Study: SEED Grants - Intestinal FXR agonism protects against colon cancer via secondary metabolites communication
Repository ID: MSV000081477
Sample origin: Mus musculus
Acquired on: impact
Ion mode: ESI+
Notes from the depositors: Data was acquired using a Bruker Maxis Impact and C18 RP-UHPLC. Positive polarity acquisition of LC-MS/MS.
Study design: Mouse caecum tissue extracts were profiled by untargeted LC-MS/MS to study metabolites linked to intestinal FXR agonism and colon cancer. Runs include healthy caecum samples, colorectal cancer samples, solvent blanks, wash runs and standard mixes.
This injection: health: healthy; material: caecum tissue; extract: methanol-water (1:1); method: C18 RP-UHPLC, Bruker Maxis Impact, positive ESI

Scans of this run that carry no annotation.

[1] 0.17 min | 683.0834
FAINT (below 5%): 624.0368, 621.9199, 602.0320, 558.0156, 541.0164, 352.9434, 237.0435 | MODERATE (5-25%): 623.0344, 540.0035 | INTENSE (above 25% of base peak): 622.0291

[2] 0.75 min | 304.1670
MODERATE (5-25%): 246.1229, 244.1458, 228.1033, 218.1350, 196.0935, 186.0598, 175.0880, 172.1091, 170.1131, 170.0900, 168.0813, 159.0580, 155.0913, 154.0748, 133.0444, 123.1147, 120.0818, 102.0897, 98.0593 | INTENSE (above 25% of base peak): 245.1277, 217.1332, 200.1071

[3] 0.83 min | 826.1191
FAINT (below 5%): 189.0764 | MODERATE (5-25%): 623.0327, 205.0962 | INTENSE (above 25% of base peak): 622.0282, 188.0700

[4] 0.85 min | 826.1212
FAINT (below 5%): 189.0740, 146.0611 | MODERATE (5-25%): 623.0320, 205.0974 | INTENSE (above 25% of base peak): 622.0289, 188.0701

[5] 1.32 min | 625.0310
FAINT (below 5%): 541.0093, 475.9905, 455.9857, 413.9746, 393.9698 | MODERATE (5-25%): 558.0150, 540.0051, 477.9893 | INTENSE (above 25% of base peak): 623.0322, 622.0293

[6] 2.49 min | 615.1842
MODERATE (5-25%): 539.0436, 508.1711, 491.5319, 437.1603, 420.1080, 379.2136, 371.1159, 364.9845, 360.0612, 344.1429, 338.1106, 335.1240, 331.0346, 301.0721, 279.0956, 217.1145, 207.0992, 201.0865, 194.1272, 167.0199, 166.9805 | INTENSE (above 25% of base peak): 337.1035

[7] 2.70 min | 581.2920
FAINT (below 5%): 503.3444, 503.3150, 318.1730, 303.0678, 302.1917, 234.0832, 232.1487, 227.0944, 167.0798, 147.0261, 139.0386, 128.0634, 128.0368, 123.1146, 118.0663, 102.0965, 99.0489 | MODERATE (5-25%): 502.3357, 441.3351, 301.0738 | INTENSE (above 25% of base peak): 581.2926, 501.3342

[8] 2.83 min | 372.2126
FAINT (below 5%): 370.2342, 262.1168, 227.9899, 227.1433, 217.0801, 212.1821, 171.0723, 159.1183, 148.0323, 140.1475, 136.0766, 132.1028, 120.0821, 110.0720, 84.0797 | MODERATE (5-25%): 274.1430, 273.1460, 160.0614, 113.1153 | INTENSE (above 25% of base peak): 211.1790, 112.1123, 98.0975

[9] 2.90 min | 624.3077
FAINT (below 5%): 558.0182, 541.0072, 475.9926, 455.9879, 413.9745, 393.9698 | MODERATE (5-25%): 540.0059, 477.9894 | INTENSE (above 25% of base peak): 622.0282

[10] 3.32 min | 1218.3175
FAINT (below 5%): 1201.3119 | MODERATE (5-25%): 1202.2982, 1039.2754, 1038.2627, 878.2076, 858.2064, 716.1537, 696.1266, 570.1045, 553.1040, 552.0947, 535.0869, 534.0762, 408.0500, 392.0486, 391.0489, 390.0440 | INTENSE (above 25% of base peak): 1218.3180, 877.2083, 876.2023, 715.1549, 714.1489

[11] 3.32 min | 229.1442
FAINT (below 5%): 216.1216, 212.9865, 198.1244, 195.0987, 184.0850, 182.0925, 180.0830, 169.0921, 156.9774, 132.0835, 123.1049, 120.0779, 103.0598, 93.0677 | MODERATE (5-25%): 215.1261, 212.1105, 185.1174 | INTENSE (above 25% of base peak): 214.1186, 213.1143, 197.1185, 196.1122, 184.1118

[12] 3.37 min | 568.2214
FAINT (below 5%): 199.1258, 197.1574, 183.1091 | MODERATE (5-25%): 198.1216, 196.1117 | INTENSE (above 25% of base peak): 197.1183

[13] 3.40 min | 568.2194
MODERATE (5-25%): 198.1201, 196.1105 | INTENSE (above 25% of base peak): 197.1182

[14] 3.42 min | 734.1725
FAINT (below 5%): 553.0984, 391.0423, 376.0659 | MODERATE (5-25%): 734.1714, 732.1564, 552.0942, 410.0532, 409.0562, 390.0386, 375.0688, 374.0668, 349.0878 | INTENSE (above 25% of base peak): 408.0523, 348.0869

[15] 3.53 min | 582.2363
FAINT (below 5%): 456.2722 | MODERATE (5-25%): 212.1362, 210.1283, 197.1171 | INTENSE (above 25% of base peak): 211.1339

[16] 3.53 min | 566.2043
MODERATE (5-25%): 198.1208, 196.1108 | INTENSE (above 25% of base peak): 197.1177

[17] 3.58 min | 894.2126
FAINT (below 5%): 892.4334, 858.1791, 733.1770, 698.1282, 678.1267, 570.1048, 554.1035, 463.6834, 426.1586, 375.0692 | MODERATE (5-25%): 715.1512, 696.1382, 553.0980, 409.0553, 391.0498, 390.0413, 374.0633, 348.0901 | INTENSE (above 25% of base peak): 894.2112, 714.1484, 552.0978, 408.0533

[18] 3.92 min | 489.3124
FAINT (below 5%): 415.4240, 407.7018, 399.0551, 358.9580, 320.1982, 319.2252, 235.0815, 199.0957, 135.1188, 127.0596, 97.0674, 89.0628 | MODERATE (5-25%): 184.1056, 182.0967 | INTENSE (above 25% of base peak): 183.1030

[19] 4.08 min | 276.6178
FAINT (below 5%): 206.9283, 204.8951, 175.1497, 171.0995, 164.9807, 160.0727, 157.0986, 154.0729, 151.0834, 149.0127, 140.1482, 135.0675, 132.0461, 121.0526, 120.0800 | MODERATE (5-25%): 272.1466, 198.1237, 196.1073, 184.1028, 182.0984 | INTENSE (above 25% of base peak): 197.1190, 183.1027

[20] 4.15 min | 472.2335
MODERATE (5-25%): 184.1057, 182.0962 | INTENSE (above 25% of base peak): 183.1024

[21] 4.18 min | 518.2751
FAINT (below 5%): 500.2691, 458.2621, 457.2749, 227.1263, 198.1206, 196.1130 | MODERATE (5-25%): 518.2728, 456.2740, 212.1366, 210.1291, 197.1183 | INTENSE (above 25% of base peak): 211.1336

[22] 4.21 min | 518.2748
FAINT (below 5%): 516.2621, 458.2453, 457.2739, 446.3262, 337.2126, 283.1230, 233.1177, 227.1291, 213.1431, 211.1014, 198.1251, 184.0884, 135.0057 | MODERATE (5-25%): 518.2711, 456.2728, 212.1361, 210.1279, 196.1131 | INTENSE (above 25% of base peak): 211.1335, 197.1180

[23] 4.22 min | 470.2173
FAINT (below 5%): 468.3062, 197.1201, 183.0749 | MODERATE (5-25%): 184.1051, 182.0969 | INTENSE (above 25% of base peak): 183.1028

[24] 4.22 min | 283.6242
FAINT (below 5%): 265.1201, 244.1320, 243.1319, 214.1174, 213.1439, 186.1221, 182.0917, 136.0728, 132.0805, 125.0076, 120.0818, 116.0623, 108.0424, 96.0942, 89.0400 | MODERATE (5-25%): 232.1297, 212.1376, 211.1329, 198.1220, 196.1138, 183.1047 | INTENSE (above 25% of base peak): 197.1185

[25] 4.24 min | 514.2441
FAINT (below 5%): 480.2021, 196.1114 | MODERATE (5-25%): 212.1382, 210.1281, 197.1187 | INTENSE (above 25% of base peak): 211.1334

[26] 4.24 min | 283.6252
MODERATE (5-25%): 274.1504, 265.0121, 243.1284, 241.1208, 239.1113, 219.0896, 213.1459, 212.1427, 210.1261, 198.1203, 188.0499, 183.1885, 174.0945, 139.1123, 137.0701, 130.9990, 124.0940, 119.0735, 108.9631 | INTENSE (above 25% of base peak): 211.1323, 197.1186, 196.1142

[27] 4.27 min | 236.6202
FAINT (below 5%): 200.0759, 180.0846, 168.0823, 167.0831, 146.0567, 144.0787, 142.0710, 140.0594, 92.0557 | MODERATE (5-25%): 199.0708, 184.1061, 182.0959, 181.0873, 172.0415, 166.0750, 165.0697, 144.0450, 116.0492 | INTENSE (above 25% of base peak): 183.1024

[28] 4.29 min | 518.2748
FAINT (below 5%): 518.2800, 211.0982, 198.1227, 196.1120 | MODERATE (5-25%): 212.1368, 210.1270, 197.1185 | INTENSE (above 25% of base peak): 211.1337

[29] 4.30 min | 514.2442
FAINT (below 5%): 227.1316, 212.1118, 196.1114 | MODERATE (5-25%): 212.1378, 211.0967, 210.1263, 197.1184 | INTENSE (above 25% of base peak): 211.1334

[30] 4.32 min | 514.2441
FAINT (below 5%): 227.1288, 211.0981 | MODERATE (5-25%): 212.1373, 210.1271, 197.1187 | INTENSE (above 25% of base peak): 211.1334

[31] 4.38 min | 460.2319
FAINT (below 5%): 445.2411, 363.0429, 211.1338, 207.0507, 203.1415, 199.1190, 184.1063, 182.0937 | MODERATE (5-25%): 198.1238, 196.1121, 183.1020 | INTENSE (above 25% of base peak): 197.1178

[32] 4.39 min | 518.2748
FAINT (below 5%): 516.2568, 456.2716, 272.1299, 213.1421, 198.1231, 196.1103 | MODERATE (5-25%): 227.1288, 212.1369, 210.1262, 197.1183 | INTENSE (above 25% of base peak): 211.1339

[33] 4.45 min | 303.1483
FAINT (below 5%): 286.1641, 215.0725, 213.1388, 210.1246, 199.1255, 184.1086, 174.0881, 166.1076, 158.0953, 120.0802, 119.0727 | MODERATE (5-25%): 212.1384, 198.1223, 196.1111, 183.1027 | INTENSE (above 25% of base peak): 211.1338, 197.1181

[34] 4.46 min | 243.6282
FAINT (below 5%): 200.1057, 169.0876, 165.0663, 163.0618, 159.0651, 155.0864, 147.0425, 146.0589 | MODERATE (5-25%): 198.1234, 196.1087, 184.1068, 182.0951, 181.0876, 166.0759 | INTENSE (above 25% of base peak): 197.1174, 183.1021

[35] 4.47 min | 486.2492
MODERATE (5-25%): 198.1211, 196.1120 | INTENSE (above 25% of base peak): 197.1180

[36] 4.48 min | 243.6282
FAINT (below 5%): 218.0749, 200.1023, 200.0777, 198.1234, 196.1361, 188.0361, 185.1068, 184.0765, 169.0893, 166.0774, 154.0800, 147.0445, 133.0660, 128.0475, 115.0538, 103.0546 | MODERATE (5-25%): 196.1130, 184.1055, 182.0963, 146.0564 | INTENSE (above 25% of base peak): 197.1179, 183.1030

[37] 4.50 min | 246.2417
FAINT (below 5%): 203.9913, 182.0963, 176.9009, 151.9634 | MODERATE (5-25%): 218.9980, 202.2001, 184.2081, 184.1147, 183.1028, 124.1586, 105.0665, 98.9743 | INTENSE (above 25% of base peak): 246.2442, 228.2339

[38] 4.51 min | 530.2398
FAINT (below 5%): 512.5024, 399.3039, 348.9864, 345.2863, 294.1078, 227.1131, 211.1342, 192.1072, 181.1047 | MODERATE (5-25%): 527.3029, 411.2496, 388.1833, 384.2651, 283.0341, 224.1101, 197.1143, 185.0932, 184.0974, 142.9386 | INTENSE (above 25% of base peak): 226.1149, 225.1146, 183.1050

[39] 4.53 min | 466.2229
FAINT (below 5%): 398.3041, 268.9791, 257.1508, 256.1259, 255.1209, 255.0833, 217.0094, 208.0775, 184.1236, 182.0960, 179.0767, 169.0989, 162.1459, 161.1291, 117.0678, 101.0610, 93.0738 | MODERATE (5-25%): 466.2205, 198.1210, 196.1115, 183.1013 | INTENSE (above 25% of base peak): 197.1187

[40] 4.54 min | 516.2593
FAINT (below 5%): 319.2430, 227.1262, 226.1244, 213.1400, 198.1219, 196.1151, 159.1164, 156.0774 | MODERATE (5-25%): 516.2574, 212.1362, 211.0965, 210.1273, 197.1179 | INTENSE (above 25% of base peak): 211.1334

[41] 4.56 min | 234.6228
MODERATE (5-25%): 200.1039, 196.1021, 184.1079, 181.0929, 167.0730, 155.0833, 144.0700, 144.0454, 137.0620, 129.0613, 122.0592, 117.0502, 116.0496, 92.0544, 91.0473, 81.0844, 77.0472 | INTENSE (above 25% of base peak): 198.1233, 197.1178, 183.1019, 182.0963, 172.0379

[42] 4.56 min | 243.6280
FAINT (below 5%): 169.0887, 167.0810, 166.0745, 163.0626, 162.0542, 155.0845, 146.0575, 145.0469, 92.0532, 91.0485 | MODERATE (5-25%): 200.1051, 198.1212, 196.1113, 184.1068, 182.0950, 181.0871, 172.0386, 144.0439, 116.0509, 99.0638 | INTENSE (above 25% of base peak): 197.1177, 183.1022

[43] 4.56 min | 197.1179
FAINT (below 5%): 195.1055, 180.0802, 166.0776, 165.0687, 157.0992, 149.1072, 141.0500, 139.0522, 135.0429, 131.0015, 129.0744 | MODERATE (5-25%): 194.0948, 183.0956, 167.0822, 156.0886, 154.0779, 153.0702, 116.0637 | INTENSE (above 25% of base peak): 197.1198, 182.0954, 181.0865, 155.0834

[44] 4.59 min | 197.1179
FAINT (below 5%): 194.0972, 180.0857, 133.0635, 108.0499 | MODERATE (5-25%): 195.1018, 191.0044, 183.0930, 168.0576, 166.1025, 166.0737, 156.0807, 154.0741, 152.0755, 149.0716, 141.0678 | INTENSE (above 25% of base peak): 197.1187, 182.0953, 181.0890, 155.0823

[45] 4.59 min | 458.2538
FAINT (below 5%): 213.0774, 185.0975, 182.0946, 174.1124 | MODERATE (5-25%): 198.1209, 196.1111, 183.1024 | INTENSE (above 25% of base peak): 197.1179

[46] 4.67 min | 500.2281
FAINT (below 5%): 184.0865 | MODERATE (5-25%): 212.1002, 210.0903, 197.1177, 183.1020 | INTENSE (above 25% of base peak): 211.0971

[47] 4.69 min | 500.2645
FAINT (below 5%): 211.0970, 198.1216, 196.1110 | MODERATE (5-25%): 212.1370, 210.1275 | INTENSE (above 25% of base peak): 500.2639, 211.1339, 197.1178

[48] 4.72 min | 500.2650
FAINT (below 5%): 485.2415, 196.1118 | MODERATE (5-25%): 500.2646, 212.1374, 210.1275, 198.1217 | INTENSE (above 25% of base peak): 211.1337, 197.1181

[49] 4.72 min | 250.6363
FAINT (below 5%): 212.1377, 210.1306, 183.1055, 155.0841, 98.0554 | MODERATE (5-25%): 211.1322, 198.1219, 196.1116 | INTENSE (above 25% of base peak): 197.1182

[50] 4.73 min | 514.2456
FAINT (below 5%): 431.2755, 350.7501, 212.1360, 197.1191 | MODERATE (5-25%): 414.2691, 226.1158, 224.1074, 211.1351, 184.1050, 184.0865 | INTENSE (above 25% of base peak): 413.2657, 225.1130, 183.1018

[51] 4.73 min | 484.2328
MODERATE (5-25%): 198.1214, 196.1120 | INTENSE (above 25% of base peak): 197.1185

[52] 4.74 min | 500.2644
FAINT (below 5%): 212.1006, 210.0907, 183.1024 | MODERATE (5-25%): 500.2639, 212.1373, 210.1269, 198.1221, 196.1116 | INTENSE (above 25% of base peak): 211.1336, 211.0973, 197.1181

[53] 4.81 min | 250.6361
FAINT (below 5%): 214.1207, 213.1145, 199.1237, 195.1044, 183.1033, 182.0956, 167.0836, 166.0774, 163.0619, 144.0427, 99.0620 | MODERATE (5-25%): 212.1378, 210.1263, 198.1216, 196.1109, 172.0388, 106.0711 | INTENSE (above 25% of base peak): 211.1336, 197.1180, 98.0557

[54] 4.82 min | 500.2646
FAINT (below 5%): 198.1209, 196.1118 | MODERATE (5-25%): 500.2636, 212.1369, 210.1273, 197.1177 | INTENSE (above 25% of base peak): 211.1335

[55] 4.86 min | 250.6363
FAINT (below 5%): 215.1206, 166.0777, 162.0375, 158.0679, 155.0760, 98.0574 | MODERATE (5-25%): 223.1168, 217.0739, 214.1156, 212.1453, 211.1344, 206.1148, 205.1042, 198.1210, 196.1107, 181.0899, 170.0942, 165.0691, 164.0733, 158.1070, 154.0666 | INTENSE (above 25% of base peak): 197.1178

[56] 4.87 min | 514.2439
FAINT (below 5%): 465.2574, 448.2425, 447.2426, 211.1327, 185.0893, 173.1327, 159.1161, 121.1023 | MODERATE (5-25%): 413.2654, 226.1151, 224.1039, 197.1207, 184.0854 | INTENSE (above 25% of base peak): 225.1129, 183.1027

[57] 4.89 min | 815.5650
FAINT (below 5%): 338.2556, 297.1899, 272.1716, 129.1042 | MODERATE (5-25%): 409.1634, 390.2739, 374.2743, 372.2605, 356.2639, 354.2504, 337.2498, 336.2435, 335.2339, 317.2239, 271.1680, 245.1509, 159.1158 | INTENSE (above 25% of base peak): 389.2692, 373.2726, 371.2581, 355.2628, 353.2469

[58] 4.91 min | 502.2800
FAINT (below 5%): 500.2613, 487.2589, 211.1010 | MODERATE (5-25%): 212.1372, 210.1275, 198.1209, 196.1113 | INTENSE (above 25% of base peak): 502.2798, 211.1335, 197.1180

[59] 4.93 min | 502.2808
FAINT (below 5%): 210.0918, 184.0870, 183.1029 | MODERATE (5-25%): 487.2565, 212.1367, 212.1002, 210.1279, 198.1212, 196.1114 | INTENSE (above 25% of base peak): 502.2801, 211.1336, 211.0969, 197.1179

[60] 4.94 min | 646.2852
FAINT (below 5%): 583.3194, 554.7693, 471.2614, 337.1294, 311.1523, 281.1406, 239.1227, 211.1310, 211.0976, 199.1227, 198.1875, 185.1108, 181.0853 | MODERATE (5-25%): 644.0146, 628.2776, 198.1208, 196.1126 | INTENSE (above 25% of base peak): 197.1180
